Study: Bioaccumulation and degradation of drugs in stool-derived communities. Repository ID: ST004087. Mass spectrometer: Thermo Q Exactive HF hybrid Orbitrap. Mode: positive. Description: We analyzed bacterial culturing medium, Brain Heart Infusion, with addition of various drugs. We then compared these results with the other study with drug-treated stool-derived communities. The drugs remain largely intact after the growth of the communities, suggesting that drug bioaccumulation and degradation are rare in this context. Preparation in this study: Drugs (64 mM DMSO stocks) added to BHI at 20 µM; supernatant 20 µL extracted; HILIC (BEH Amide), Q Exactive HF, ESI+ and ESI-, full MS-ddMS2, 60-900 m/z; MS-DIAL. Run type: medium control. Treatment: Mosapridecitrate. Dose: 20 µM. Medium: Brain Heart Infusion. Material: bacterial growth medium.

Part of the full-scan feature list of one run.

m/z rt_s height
141.102 136 3.7e6
227.139 136 3.3e6
216.098 136 3.3e6
196.097 136 2.3e6
287.172 136 1.7e6
210.101 136 1.6e6
712.414 136 6.1e5
201.124 136 5.8e5
110.072 136 4.5e5
181.109 136 3.9e5
260.143 137 4.6e6
84.081 137 3.6e6
477.238 137 2.2e6
269.126 137 1.3e6
182.985 137 1.2e6
199.071 137 1.1e6
189.113 137 9.1e5
359.229 137 9.0e5
213.160 137 8.3e5
211.144 137 5.4e5
667.843 137 4.8e5
499.199 137 2.6e6
206.095 137 1.5e6
215.139 137 1.5e6
114.893 137 1.3e6
207.113 137 1.3e6
96.310 137 1.3e6
515.194 137 9.8e5
96.312 137 9.4e5
210.129 137 4.2e6
146.060 137 3.7e6
144.081 137 3.4e6
159.092 137 3.0e6
91.055 137 2.4e6
132.081 137 2.0e6
409.187 137 1.5e6
190.086 137 1.2e6
77.039 137 1.1e6
93.070 137 9.6e5
146.165 137 9.5e5
607.170 137 8.9e5
102.047 137 8.1e5
192.096 137 7.4e5
105.070 137 6.7e5
317.928 137 6.1e5
484.044 138 2.5e6
553.335 138 1.8e6
447.031 138 1.8e6
145.108 138 1.8e6
545.118 138 1.6e6
166.688 138 1.4e6
315.182 138 1.3e6
315.931 138 1.2e6
353.138 138 1.2e6
60.499 138 6.8e5
194.129 138 6.8e5
112.896 138 4.3e6
457.196 138 3.5e6
282.049 138 3.4e6
528.995 138 2.3e6
437.216 138 1.5e6
165.488 138 1.4e6
327.958 138 1.3e6
79.990 138 8.2e5
60.500 138 6.7e5
666.191 138 6.2e5
206.886 139 4.0e6
409.921 139 3.1e6
124.923 139 2.6e6
130.065 139 2.6e6
100.076 139 2.0e6
244.093 139 1.7e6
471.201 139 1.3e6
331.117 139 1.2e6
201.089 139 1.1e6
131.118 139 4.3e6
290.847 139 4.2e6
252.046 139 2.4e6
302.150 139 1.5e6
404.135 139 1.5e6
591.290 139 1.3e6
114.092 139 1.2e6
433.245 139 2.3e6
399.260 139 1.9e6
427.219 139 1.6e6
461.026 139 1.5e6
292.845 139 1.4e6
459.898 139 1.3e6
465.175 139 1.3e6
301.095 139 1.2e6
249.127 139 1.1e6
488.096 139 7.5e5
75.032 139 6.7e5
132.528 140 3.3e6
131.678 140 3.1e6
131.675 140 1.5e6
403.149 140 9.0e5
365.193 140 6.5e5
294.228 140 5.7e5
280.819 140 5.1e5
265.112 140 4.2e6
173.129 140 2.7e6
87.094 140 1.5e6
345.185 140 1.2e6
120.066 140 9.0e5
558.313 140 7.7e5
209.129 141 3.5e6
524.308 141 2.3e6
195.161 141 2.2e6
242.161 141 1.9e6
431.232 141 1.8e6
227.152 141 1.7e6
334.179 141 1.0e6
469.188 141 7.8e5
442.266 141 7.2e5
554.337 141 6.2e5
305.066 141 1.8e6
300.042 141 1.8e6
728.408 141 1.1e6
669.394 141 9.0e5
330.166 141 4.8e6
295.165 141 3.3e6
196.097 141 2.6e6
360.192 141 2.1e6
332.218 141 1.9e6
618.260 141 1.7e6
230.152 141 1.4e6
292.166 141 1.3e6
227.139 141 1.2e6
359.229 141 1.1e6
391.208 141 1.1e6
548.308 141 1.0e6
607.382 141 8.6e5
562.290 141 8.2e5
171.149 141 5.7e5
333.121 141 5.6e5
104.107 141 5.3e5
213.160 141 4.3e5
69.070 142 4.1e6
203.223 142 3.7e6
326.148 142 3.2e6
631.345 142 1.8e6
711.361 142 1.6e6
370.174 142 1.2e6
384.189 142 9.9e5
213.123 142 7.7e5
719.873 142 7.1e5
340.164 142 4.6e6
233.044 142 2.3e6
368.122 142 1.8e6
550.793 142 1.7e6
270.156 142 1.7e6
588.350 142 1.6e6
160.097 142 1.5e6
239.114 142 1.2e6
626.307 142 6.7e5
197.129 142 5.7e5
144.102 143 3.6e6
182.081 143 2.9e6
360.132 143 2.9e6
461.261 143 2.6e6
212.139 143 2.0e6
358.120 143 1.6e6
356.158 143 1.6e6
102.055 143 1.0e6
876.401 143 1.0e6
80.050 143 8.2e5
366.203 143 7.8e5
776.907 143 6.5e5
196.181 143 5.5e5
618.360 143 4.7e5
74.061 143 4.4e5
838.446 143 3.8e6
313.128 143 3.5e6
320.164 143 3.3e6
346.234 143 2.7e6
617.329 143 2.0e6
318.203 143 1.7e6
591.255 143 1.4e6
539.319 143 1.2e6
417.234 143 1.1e6
286.140 143 1.1e6
242.114 143 7.2e5
553.298 143 3.9e6
329.182 143 3.7e6
275.171 143 3.6e6
326.207 143 3.2e6
821.440 143 1.9e6
104.071 143 1.5e6
547.297 143 1.3e6
140.068 144 2.5e6
257.147 144 3.2e6
443.286 144 2.9e6
118.449 144 2.6e6
117.725 144 2.4e6
236.163 144 1.8e6
97.076 145 2.0e6
371.193 145 1.5e6
527.319 145 1.4e6
200.165 145 8.8e5
